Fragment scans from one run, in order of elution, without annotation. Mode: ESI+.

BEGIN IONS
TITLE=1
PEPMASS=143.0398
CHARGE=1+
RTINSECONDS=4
60.9870 3
78.9973 6
84.9599 53
97.0078 23
102.0131 8
102.9704 8
120.0238 100
120.9810 3
143.0396 3
END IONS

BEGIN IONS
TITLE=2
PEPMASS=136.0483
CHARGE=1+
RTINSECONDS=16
75.9356 6
76.9333 18
102.9471 3
117.9593 14
122.0191 5
136.0485 100
END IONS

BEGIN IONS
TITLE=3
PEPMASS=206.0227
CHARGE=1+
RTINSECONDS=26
59.9319 2
97.9278 3
104.0732 3
159.1773 3
173.0220 19
183.0065 100
184.9861 24
201.0158 3
206.0232 13
END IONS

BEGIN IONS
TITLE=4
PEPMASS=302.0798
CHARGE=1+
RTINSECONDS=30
58.9403 4
84.9600 93
102.9705 8
233.0606 5
244.0280 34
261.0548 100
262.0371 15
262.2345 4
279.0646 44
285.2068 5
END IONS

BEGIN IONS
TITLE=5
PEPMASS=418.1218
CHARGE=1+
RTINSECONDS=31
70.0705 3
213.2034 3
239.0063 15
241.0228 100
242.0253 31
259.0344 4
394.9577 4
END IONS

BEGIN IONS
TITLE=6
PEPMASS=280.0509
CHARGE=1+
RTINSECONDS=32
84.9599 22
85.9385 4
87.9132 4
237.0081 26
239.0244 100
240.0294 6
257.0365 7
261.0534 5
END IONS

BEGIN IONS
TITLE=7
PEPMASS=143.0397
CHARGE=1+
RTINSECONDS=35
60.9581 2
60.9869 3
78.9972 6
84.9599 36
97.0077 26
102.0131 8
102.9703 7
120.0237 100
END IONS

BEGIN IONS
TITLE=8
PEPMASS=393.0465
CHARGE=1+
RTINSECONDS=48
56.9655 3
83.9760 7
104.0528 4
109.9915 4
128.0021 14
146.0124 10
146.9788 5
164.9898 4
172.0106 19
190.0211 100
208.0318 33
234.0108 21
252.0217 18
305.0659 5
319.0461 9
365.0516 4
393.0461 25
END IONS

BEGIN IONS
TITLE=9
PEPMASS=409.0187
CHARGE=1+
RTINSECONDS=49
115.0276 5
117.9586 60
133.9358 7
135.9694 8
173.9852 17
177.9625 6
187.9828 25
204.9845 6
205.9939 100
218.2496 5
219.9726 56
231.1785 5
308.0245 6
321.0396 94
END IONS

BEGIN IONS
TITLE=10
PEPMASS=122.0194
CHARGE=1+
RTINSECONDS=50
60.9869 1
62.9296 1
70.0129 1
78.9973 5
79.0179 1
84.9600 15
88.9593 1
97.0078 25
99.0032 6
100.0245 4
102.0129 1
102.9701 1
104.0085 2
120.0237 1
122.0194 100
END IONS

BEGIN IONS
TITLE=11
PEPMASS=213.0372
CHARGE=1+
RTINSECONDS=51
56.9657 3
84.9599 18
88.0758 8
116.0012 5
149.9402 6
153.1211 4
172.0105 15
190.0211 100
208.0316 33
END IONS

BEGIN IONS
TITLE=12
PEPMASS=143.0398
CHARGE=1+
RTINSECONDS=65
60.9581 2
60.9869 3
78.9973 6
84.9599 40
97.0078 23
102.0131 8
102.9705 6
120.0238 100
END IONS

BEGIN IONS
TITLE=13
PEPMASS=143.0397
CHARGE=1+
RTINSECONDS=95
60.9581 2
60.9870 2
78.9972 7
84.9599 40
97.0077 24
102.0130 8
102.9704 7
120.0237 100
END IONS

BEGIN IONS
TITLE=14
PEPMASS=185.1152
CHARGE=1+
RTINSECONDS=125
84.9599 100
102.9705 17
120.9809 3
125.9864 9
143.9973 15
162.0077 4
185.1151 40
END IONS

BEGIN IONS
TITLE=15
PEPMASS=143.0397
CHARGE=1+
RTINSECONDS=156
60.9581 4
60.9869 3
78.9973 6
79.0182 4
84.9599 16
97.0077 25
102.0130 8
102.9705 2
120.0237 100
143.0397 2
END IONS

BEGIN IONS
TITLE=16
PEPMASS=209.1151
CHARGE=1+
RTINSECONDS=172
84.9599 100
85.9637 8
102.9705 15
125.1072 3
143.9977 9
149.0599 8
186.9654 6
209.1152 39
END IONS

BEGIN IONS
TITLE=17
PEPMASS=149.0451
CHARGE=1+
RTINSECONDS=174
72.0166 7
73.0474 12
77.0976 7
89.9400 15
91.0574 13
92.0522 7
93.0367 12
107.9505 16
113.9628 7
122.0186 11
125.9612 17
130.0288 34
130.9666 17
131.0312 8
149.0450 100
END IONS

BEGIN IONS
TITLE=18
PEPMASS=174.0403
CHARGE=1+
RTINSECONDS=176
64.0832 5
83.9209 5
89.1241 5
99.0033 8
113.9632 7
122.0191 44
132.0808 12
146.0596 12
150.0144 59
151.0251 12
151.9372 11
152.9813 6
168.9840 30
169.0347 100
END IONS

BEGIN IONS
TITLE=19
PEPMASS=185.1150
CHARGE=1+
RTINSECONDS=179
60.9582 3
84.9599 100
99.9763 2
102.9705 15
120.9650 4
120.9814 3
125.9864 3
143.9973 11
162.0079 4
185.1152 60
END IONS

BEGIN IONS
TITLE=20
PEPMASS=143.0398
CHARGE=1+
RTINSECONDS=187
60.9582 5
60.9869 4
78.9972 7
79.0181 9
84.9599 15
88.0233 3
97.0077 26
102.0131 8
102.9704 2
120.0237 100
143.0396 2
END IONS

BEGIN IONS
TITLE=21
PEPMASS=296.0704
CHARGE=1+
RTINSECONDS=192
56.9653 25
72.9601 19
95.0784 2
192.0339 3
193.8714 2
204.0337 3
208.0298 3
219.0203 2
220.0283 11
232.0284 11
232.9277 5
244.2347 2
249.2275 2
250.0387 100
251.0421 9
268.0491 54
269.0505 2
END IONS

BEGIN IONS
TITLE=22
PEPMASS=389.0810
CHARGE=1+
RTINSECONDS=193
56.9653 21
72.9601 25
202.0177 6
204.0331 7
208.0285 5
220.0286 13
232.0281 13
250.0388 100
251.0421 4
268.0493 47
273.0557 2
389.0815 21
END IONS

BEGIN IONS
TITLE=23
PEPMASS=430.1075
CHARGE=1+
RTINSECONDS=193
56.9653 20
72.9600 17
201.0103 2
202.0176 4
204.0335 4
208.0285 2
220.0286 10
232.0282 13
250.0388 100
251.0423 4
268.0493 46
269.0523 3
273.0548 3
363.1018 3
389.0813 42
390.0845 4
407.0919 25
END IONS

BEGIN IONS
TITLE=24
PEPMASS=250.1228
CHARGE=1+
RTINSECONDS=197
66.9875 4
72.9043 6
170.8946 5
203.9370 8
208.9434 9
226.9548 27
227.0223 39
227.0414 10
229.0020 70
247.0110 9
250.1226 100
END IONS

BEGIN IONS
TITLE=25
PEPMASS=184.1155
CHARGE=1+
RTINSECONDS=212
60.9581 46
75.0264 4
77.0058 4
79.0213 6
81.0701 22
84.9599 100
93.0367 4
95.0163 28
101.9500 5
101.9841 20
102.9702 6
118.9675 8
119.9946 6
120.9652 4
125.9854 4
143.9966 5
150.9218 3
161.0995 33
162.0072 7
END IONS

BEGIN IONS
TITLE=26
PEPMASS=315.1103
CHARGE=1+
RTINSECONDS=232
50.0070 1
72.9366 1
168.0422 3
185.0447 8
186.0522 23
215.1242 2
232.9279 2
285.1006 15
315.1100 100
END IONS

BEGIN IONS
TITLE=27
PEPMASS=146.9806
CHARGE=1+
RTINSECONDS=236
64.9277 20
64.9551 5
93.9836 3
97.0077 7
103.0221 3
105.9537 6
116.0382 4
118.0652 37
122.0190 22
123.0225 13
123.9645 100
124.0150 84
130.0292 6
142.0253 5
END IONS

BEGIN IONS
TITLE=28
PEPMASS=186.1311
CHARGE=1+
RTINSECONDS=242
75.0264 31
79.0215 30
84.9599 100
88.0221 58
93.0370 36
95.0164 20
104.9075 15
144.1380 20
163.1156 92
174.9533 15
END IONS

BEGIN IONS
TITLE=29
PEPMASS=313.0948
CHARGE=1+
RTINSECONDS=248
84.9603 22
97.0244 4
130.0452 4
174.8999 11
192.9114 22
199.8965 5
248.9013 48
266.9115 8
285.0930 5
313.0945 100
END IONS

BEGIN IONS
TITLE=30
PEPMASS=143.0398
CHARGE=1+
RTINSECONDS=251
60.9582 9
60.9869 3
70.0129 7
78.9973 6
79.0181 26
84.9599 11
88.0232 9
97.0077 25
102.0130 9
102.9705 2
120.0237 100
END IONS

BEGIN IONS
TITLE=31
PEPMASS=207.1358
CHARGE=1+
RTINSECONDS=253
84.9599 100
102.9703 15
120.9810 4
125.9863 16
143.9969 23
END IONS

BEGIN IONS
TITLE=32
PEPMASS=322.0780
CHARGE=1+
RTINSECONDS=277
119.9758 3
159.0950 3
281.0498 11
283.0318 13
299.0616 100
300.0625 18
END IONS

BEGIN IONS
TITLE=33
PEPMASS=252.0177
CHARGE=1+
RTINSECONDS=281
89.9299 4
146.1060 5
229.0015 100
229.0212 14
230.0014 21
230.9995 28
247.0118 36
248.0103 6
END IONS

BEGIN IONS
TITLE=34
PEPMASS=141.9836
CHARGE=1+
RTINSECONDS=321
56.9654 12
58.9612 6
59.9308 11
60.0449 5
60.9582 23
70.0130 17
72.9377 8
75.1001 3
78.9974 3
79.0182 79
88.0235 31
97.0079 21
102.0131 11
113.9636 4
118.9676 48
120.0238 100
131.9744 2
END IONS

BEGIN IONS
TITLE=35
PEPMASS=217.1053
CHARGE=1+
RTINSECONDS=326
135.9264 6
143.1089 7
152.9646 10
153.9375 27
217.1052 100
END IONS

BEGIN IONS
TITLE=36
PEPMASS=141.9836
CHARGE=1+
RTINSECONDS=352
56.9428 2
56.9654 9
58.9611 5
59.9308 11
60.0449 5
60.9582 18
61.0077 2
70.0130 20
72.9375 7
75.1002 6
78.9976 3
79.0182 100
88.0234 38
90.9476 2
97.0079 10
100.9568 2
102.0128 2
113.9640 2
118.9676 45
120.0238 58
END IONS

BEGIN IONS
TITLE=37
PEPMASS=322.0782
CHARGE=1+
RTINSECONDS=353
266.9987 3
281.0514 11
283.0304 16
284.0313 2
299.0617 100
300.0623 15
END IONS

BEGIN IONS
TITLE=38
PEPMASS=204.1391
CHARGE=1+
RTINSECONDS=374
56.9654 3
72.9376 6
113.9639 100
121.9574 3
131.9744 31
139.9823 3
154.9907 7
204.1388 33
END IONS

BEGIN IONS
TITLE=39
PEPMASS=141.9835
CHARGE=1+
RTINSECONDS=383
56.9653 9
59.9307 6
60.9581 11
70.0129 21
79.0181 100
88.0233 43
97.0077 5
118.9675 38
120.0236 24
END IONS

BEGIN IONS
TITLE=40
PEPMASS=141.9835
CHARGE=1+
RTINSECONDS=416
56.9653 8
59.9307 7
60.0450 2
60.9582 6
70.0129 20
72.9375 2
75.1002 5
79.0181 100
88.0232 39
100.9572 2
113.9637 3
118.9676 42
120.0238 10
141.9833 2
END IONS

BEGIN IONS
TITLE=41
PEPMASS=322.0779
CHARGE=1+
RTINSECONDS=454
266.9983 2
281.0510 12
283.0304 16
299.0615 100
300.0630 14
END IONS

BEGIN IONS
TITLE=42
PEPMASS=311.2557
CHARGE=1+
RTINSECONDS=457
58.0729 5
69.0702 9
83.0858 8
95.0857 11
109.1015 15
311.2554 100
END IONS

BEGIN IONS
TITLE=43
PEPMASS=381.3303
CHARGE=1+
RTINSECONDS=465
58.9915 5
93.0647 6
93.9025 5
120.1163 7
129.0478 13
145.0429 10
365.2994 12
381.3295 100
END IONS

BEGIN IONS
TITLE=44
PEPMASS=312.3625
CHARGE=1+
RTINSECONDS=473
60.0813 4
183.8216 3
204.9026 2
248.9008 12
270.2786 3
271.2809 4
312.3625 100
END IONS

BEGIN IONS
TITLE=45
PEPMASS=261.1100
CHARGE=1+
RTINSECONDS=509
55.0163 14
73.0311 13
78.8917 12
87.8981 13
107.8569 14
154.0260 14
195.8990 13
196.0453 14
258.7257 15
261.1090 100
END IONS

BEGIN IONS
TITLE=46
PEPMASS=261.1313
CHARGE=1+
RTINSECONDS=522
66.9590 3
161.8567 4
184.8329 4
261.1316 100
END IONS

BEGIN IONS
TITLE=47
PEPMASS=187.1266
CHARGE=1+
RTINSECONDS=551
63.0545 7
73.0581 8
81.1120 8
83.0857 18
88.0217 100
122.9645 69
123.9645 66
126.0482 9
145.9808 16
187.1241 84
END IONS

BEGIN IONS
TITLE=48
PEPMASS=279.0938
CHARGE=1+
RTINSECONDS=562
53.0089 5
69.0421 5
72.9346 7
78.9648 6
82.0919 7
149.0234 7
219.0573 38
231.2934 9
248.0831 9
249.0718 7
279.0930 100
END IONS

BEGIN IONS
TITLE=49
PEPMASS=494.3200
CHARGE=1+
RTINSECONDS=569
50.0687 3
57.0704 31
113.0818 5
119.9508 4
253.0431 69
309.1053 61
310.1085 6
365.1680 100
405.1010 7
421.2311 32
477.2883 6
END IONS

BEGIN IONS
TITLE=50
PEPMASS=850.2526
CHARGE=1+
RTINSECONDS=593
57.0632 2
73.0472 49
91.0575 97
149.0450 18
167.0559 29
223.0647 23
225.0433 21
227.0235 3
239.0953 11
252.0064 3
268.9783 6
281.0511 10
285.0093 55
294.9422 2
297.0831 3
299.0306 4
299.0619 66
300.0627 4
303.0192 3
355.0706 100
356.0709 11
359.0287 47
371.1012 23
373.0800 3
415.0402 3
429.0887 15
END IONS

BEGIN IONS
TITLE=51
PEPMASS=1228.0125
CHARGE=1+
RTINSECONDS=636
80.9453 4
93.0080 4
139.8186 4
251.9266 4
281.2952 24
282.2790 100
299.3067 18
309.3274 36
310.3099 100
311.3159 6
327.3374 20
565.5680 32
945.8110 5
1135.6427 5
END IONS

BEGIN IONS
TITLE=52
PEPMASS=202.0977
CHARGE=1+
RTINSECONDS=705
72.9375 8
90.9478 3
112.9668 4
113.9639 100
121.0762 2
122.0713 2
131.9745 37
154.9904 9
162.1028 8
163.0857 3
163.0971 7
186.1030 2
187.0992 2
END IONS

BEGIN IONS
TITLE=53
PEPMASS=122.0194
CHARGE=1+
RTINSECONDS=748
56.9654 1
60.9870 3
62.9294 4
78.9975 5
80.9929 1
84.9600 13
97.0078 24
99.0033 5
100.0244 1
102.9705 1
104.0089 3
120.0237 3
122.0194 100
END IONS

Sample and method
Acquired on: Q Exactive
Run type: standard
Material: Sigma chemical standard mixture
Method: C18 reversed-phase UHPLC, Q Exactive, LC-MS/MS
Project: ONR - Primary - Standards
